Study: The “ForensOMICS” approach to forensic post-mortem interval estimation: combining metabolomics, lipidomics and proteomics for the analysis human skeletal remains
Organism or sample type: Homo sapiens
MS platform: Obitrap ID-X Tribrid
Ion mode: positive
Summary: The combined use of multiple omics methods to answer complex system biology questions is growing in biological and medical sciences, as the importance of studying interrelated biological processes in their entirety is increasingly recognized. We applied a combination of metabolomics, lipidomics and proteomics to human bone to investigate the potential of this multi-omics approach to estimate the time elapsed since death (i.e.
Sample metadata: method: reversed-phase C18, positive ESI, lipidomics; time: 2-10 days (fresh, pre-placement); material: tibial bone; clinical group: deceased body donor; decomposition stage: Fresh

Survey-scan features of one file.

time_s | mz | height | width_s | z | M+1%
562 | 519.3767 | 4.4e5 | 18 | - | -
562 | 636.4455 | 3.5e5 | 57 | - | -
562 | 1026.8300 | 2.8e5 | 13 | - | -
562 | 1004.8439 | 2.5e5 | 3 | - | -
562 | 598.0850 | 2.5e5 | 3 | - | -
563 | 926.7424 | 7.5e5 | 19 | - | -
563 | 510.4361 | 6.2e5 | 11 | - | -
563 | 913.7655 | 4.1e5 | 8 | - | -
563 | 946.1528 | 3.6e5 | 8 | - | -
563 | 1141.8206 | 3.0e5 | 29 | - | -
563 | 965.7155 | 2.7e5 | 10 | - | -
563 | 963.7667 | 2.4e5 | 5 | - | -
564 | 832.7006 | 1.0e6 | 7 | - | -
564 | 884.7329 | 6.2e5 | 10 | 1 | 70
564 | 612.7608 | 3.6e5 | 7 | - | -
564 | 554.4621 | 2.7e5 | 15 | - | -
564 | 740.6395 | 1.3e6 | 9 | 1 | 51
564 | 852.7247 | 1.2e6 | 14 | 1 | 55
564 | 807.6886 | 8.5e5 | 9 | - | -
564 | 854.7417 | 8.4e5 | 10 | 1 | 56
564 | 846.7161 | 7.5e5 | 6 | 1 | 62
564 | 578.0780 | 7.5e5 | 2 | - | -
564 | 831.6906 | 6.9e5 | 13 | - | -
564 | 824.6956 | 6.9e5 | 9 | - | -
564 | 682.9987 | 6.8e5 | 7 | - | -
564 | 912.7632 | 6.6e5 | 6 | - | -
564 | 419.3158 | 5.9e5 | 31 | - | -
564 | 804.6703 | 5.7e5 | 5 | - | -
564 | 1008.8368 | 5.7e5 | 19 | 1 | 63
564 | 826.7062 | 4.8e5 | 17 | - | -
564 | 364.3422 | 4.5e5 | 32 | - | -
564 | 616.9593 | 4.4e5 | 4 | - | -
564 | 491.8756 | 4.0e5 | 18 | - | -
564 | 673.4933 | 3.8e5 | 14 | - | -
564 | 745.5921 | 3.4e5 | 11 | - | -
564 | 480.3895 | 3.0e5 | 22 | - | -
564 | 509.6986 | 2.9e5 | 18 | - | -
564 | 497.3881 | 2.8e5 | 10 | - | -
564 | 392.3740 | 2.7e5 | 6 | - | -
564 | 453.3982 | 2.7e5 | 22 | - | -
564 | 476.3066 | 2.7e5 | 26 | - | -
564 | 627.4365 | 2.5e5 | 8 | - | -
564 | 465.3776 | 2.5e5 | 7 | - | -
564 | 541.4139 | 2.5e5 | 18 | - | -
564 | 686.5045 | 2.5e5 | 3 | - | -
565 | 607.4290 | 5.8e5 | 9 | 3 | 59
565 | 882.7352 | 4.3e5 | 7 | 1 | 54
565 | 981.8076 | 2.5e5 | 5 | - | -
566 | 602.4423 | 6.1e5 | 9 | - | -
566 | 534.0520 | 5.5e5 | 7 | 3 | 56
566 | 593.0879 | 2.8e5 | 14 | - | -
566 | 804.6032 | 2.5e5 | 6 | - | -
567 | 773.6173 | 4.9e5 | 12 | - | -
567 | 945.6509 | 2.6e5 | 6 | - | -
567 | 529.4613 | 3.4e5 | 2 | - | -
567 | 583.4094 | 3.3e5 | 28 | - | -
568 | 910.7508 | 4.6e5 | 12 | 1 | 71
568 | 668.9835 | 2.5e5 | 12 | - | -
568 | 833.2402 | 1.1e6 | 4 | 1 | 74
568 | 832.2396 | 1.0e6 | 5 | - | -
568 | 855.6668 | 5.9e5 | 7 | 1 | 40
568 | 868.7213 | 3.3e5 | 4 | 1 | 66
568 | 896.7514 | 3.0e5 | 10 | 1 | 69
568 | 787.5848 | 2.7e5 | 8 | - | -
568 | 727.6419 | 2.5e5 | 8 | - | -
569 | 881.6821 | 8.4e5 | 10 | 1 | 61
570 | 772.6136 | 1.4e6 | 12 | - | -
570 | 554.0587 | 3.9e5 | 10 | - | -
570 | 797.6959 | 3.8e5 | 10 | - | -
570 | 646.9697 | 2.7e5 | 8 | - | -
570 | 612.4271 | 2.7e5 | 12 | - | -
571 | 881.7613 | 6.9e5 | 13 | - | -
571 | 809.7046 | 5.2e5 | 13 | - | -
571 | 938.7932 | 4.1e5 | 17 | - | -
571 | 597.7508 | 3.8e5 | 27 | - | -
571 | 857.6815 | 3.4e5 | 8 | - | -
571 | 596.5970 | 4.6e5 | 6 | 1 | 48
571 | 943.7568 | 2.5e5 | 15 | - | -
572 | 996.7308 | 3.9e5 | 3 | 1 | 43
572 | 666.6391 | 9.2e5 | 5 | 1 | 43
572 | 837.0894 | 2.4e5 | 13 | - | -
573 | 648.6280 | 1.1e6 | 6 | 1 | 56
573 | 798.6806 | 1.0e6 | 5 | 1 | 77
573 | 883.6967 | 6.7e5 | 11 | - | -
573 | 823.7140 | 4.8e5 | 9 | - | -
573 | 1034.8562 | 3.4e5 | 23 | - | -
573 | 849.6980 | 3.2e5 | 12 | - | -
573 | 563.7368 | 3.2e5 | 14 | - | -
573 | 840.6784 | 3.0e5 | 13 | - | -
573 | 835.6198 | 2.8e5 | 13 | - | -
573 | 524.4518 | 2.6e5 | 19 | - | -
573 | 782.6838 | 2.4e5 | 26 | - | -
573 | 593.5974 | 1.2e6 | 5 | 1 | 37
573 | 638.6552 | 8.6e5 | 5 | 1 | 39
573 | 836.7290 | 7.7e5 | 7 | 1 | 42
573 | 803.6982 | 7.5e5 | 6 | 1 | 40
573 | 888.1097 | 3.5e5 | 8 | - | -
573 | 640.6232 | 3.0e5 | 5 | - | -
573 | 651.1207 | 2.9e5 | 6 | - | -
573 | 524.7085 | 2.9e5 | 16 | - | -
573 | 618.6157 | 2.8e5 | 3 | - | -
573 | 713.0090 | 2.8e5 | 28 | - | -
574 | 848.7318 | 3.5e5 | 11 | - | -
575 | 656.5947 | 6.2e5 | 3 | 1 | 38
575 | 923.6730 | 2.7e5 | 9 | - | -
575 | 907.6975 | 1.3e6 | 9 | 1 | 58
575 | 1018.8625 | 1.2e6 | 13 | - | -
575 | 616.6020 | 1.2e6 | 4 | 1 | 50
575 | 865.6876 | 7.5e5 | 12 | - | -
575 | 825.6961 | 7.5e5 | 11 | - | -
575 | 970.7725 | 7.4e5 | 12 | - | -
575 | 890.7709 | 7.4e5 | 11 | - | -
575 | 870.7185 | 4.3e5 | 2 | - | -
575 | 844.5861 | 4.2e5 | 7 | - | -
575 | 1006.8207 | 3.8e5 | 24 | 1 | 81
575 | 510.3998 | 3.8e5 | 8 | - | -
575 | 1020.8699 | 3.7e5 | 12 | - | -
575 | 844.7026 | 3.2e5 | 20 | - | -
575 | 864.6239 | 2.7e5 | 16 | - | -
575 | 734.6285 | 2.4e5 | 5 | - | -
575 | 680.5819 | 2.4e5 | 5 | - | -
576 | 969.7719 | 5.8e5 | 11 | - | -
576 | 700.5568 | 3.0e5 | 7 | - | -
576 | 1002.8293 | 6.2e5 | 27 | 1 | 43
576 | 1097.7949 | 4.0e5 | 5 | - | -
577 | 945.6508 | 2.9e5 | 16 | - | -
577 | 590.5866 | 7.5e5 | 5 | 1 | 49
577 | 519.3766 | 5.1e5 | 3 | - | -
577 | 996.7886 | 4.3e5 | 14 | - | -
577 | 630.5795 | 3.4e5 | 4 | - | -
577 | 899.6525 | 2.9e5 | 5 | 1 | 65
578 | 427.3271 | 4.2e5 | 7 | - | -
578 | 816.7933 | 3.2e5 | 4 | - | -
578 | 784.6660 | 3.0e5 | 4 | 1 | 71
578 | 990.8314 | 1.1e6 | 12 | 1 | 75
578 | 905.6674 | 4.6e5 | 5 | 1 | 61
578 | 838.1823 | 4.5e5 | 5 | - | -
578 | 925.6870 | 3.0e5 | 5 | - | -
578 | 901.7286 | 2.4e5 | 13 | - | -
579 | 835.1748 | 2.7e5 | 3 | - | -
580 | 801.6840 | 7.2e5 | 2 | - | -
580 | 1035.8605 | 2.5e5 | 24 | - | -
580 | 810.6813 | 5.1e5 | 11 | 1 | 79
580 | 866.6916 | 5.0e5 | 9 | - | -
580 | 995.7868 | 4.6e5 | 9 | - | -
580 | 824.6956 | 2.8e5 | 9 | - | -
581 | 933.7132 | 1.1e6 | 10 | 1 | 45
581 | 1019.8661 | 8.1e5 | 12 | - | -
581 | 568.7342 | 3.8e5 | 20 | - | -
581 | 593.0882 | 3.8e5 | 8 | - | -
581 | 926.7972 | 2.6e5 | 8 | - | -
581 | 866.7415 | 2.4e5 | 14 | - | -
582 | 952.8146 | 1.0e6 | 14 | 1 | 63
582 | 891.7025 | 9.4e5 | 14 | 1 | 58
582 | 808.7006 | 7.4e5 | 6 | - | -
582 | 806.6860 | 7.3e5 | 12 | - | -
582 | 892.7578 | 5.4e5 | 12 | - | -
582 | 872.7335 | 4.8e5 | 12 | - | -
582 | 636.7799 | 4.5e5 | 16 | - | -
582 | 828.6905 | 4.3e5 | 4 | 1 | 60
582 | 980.8463 | 3.8e5 | 12 | - | -
582 | 864.7268 | 3.7e5 | 10 | - | -
582 | 938.7470 | 3.5e5 | 5 | - | -
582 | 781.6738 | 2.9e5 | 12 | - | -
582 | 1009.7428 | 2.8e5 | 3 | - | -
582 | 598.4519 | 2.7e5 | 15 | - | -
582 | 594.9467 | 2.5e5 | 7 | - | -
582 | 917.7899 | 2.4e5 | 8 | - | -
582 | 786.6962 | 1.2e6 | 8 | - | -
582 | 820.5979 | 5.4e5 | 7 | - | -
582 | 607.4286 | 5.4e5 | 19 | - | -
582 | 978.7736 | 4.6e5 | 9 | 1 | 72
582 | 923.6362 | 3.5e5 | 3 | - | -
582 | 759.6683 | 3.3e5 | 10 | - | -
582 | 541.4138 | 3.0e5 | 7 | - | -
582 | 423.3877 | 2.9e5 | 5 | - | -
582 | 845.7050 | 2.6e5 | 9 | - | -
584 | 758.6651 | 6.8e5 | 7 | - | -
584 | 787.6998 | 5.9e5 | 8 | - | -
584 | 724.6234 | 1.2e6 | 8 | 1 | 48
584 | 918.7225 | 4.5e5 | 12 | - | -
584 | 870.7362 | 4.1e5 | 10 | 1 | 74
584 | 893.7614 | 3.2e5 | 11 | - | -
584 | 873.7371 | 3.1e5 | 14 | - | -
584 | 696.5917 | 2.9e5 | 6 | - | -
584 | 632.6328 | 2.8e5 | 3 | - | -
584 | 822.6793 | 2.4e5 | 5 | - | -
585 | 679.5646 | 2.5e5 | 4 | - | -
586 | 666.6027 | 1.1e6 | 4 | 1 | 52
586 | 750.5576 | 9.3e5 | 8 | 1 | 53
586 | 645.5424 | 8.9e5 | 6 | 1 | 55
586 | 668.6174 | 8.6e5 | 4 | 1 | 41
586 | 832.7013 | 8.3e5 | 12 | 1 | 60
586 | 605.5497 | 6.3e5 | 4 | 1 | 39
586 | 773.6526 | 4.9e5 | 5 | 1 | 55
586 | 750.6383 | 3.7e5 | 9 | - | -
586 | 436.3632 | 3.3e5 | 18 | - | -
586 | 1003.8335 | 3.1e5 | 11 | - | -
586 | 694.6335 | 2.8e5 | 3 | - | -
586 | 605.6058 | 2.7e5 | 4 | - | -
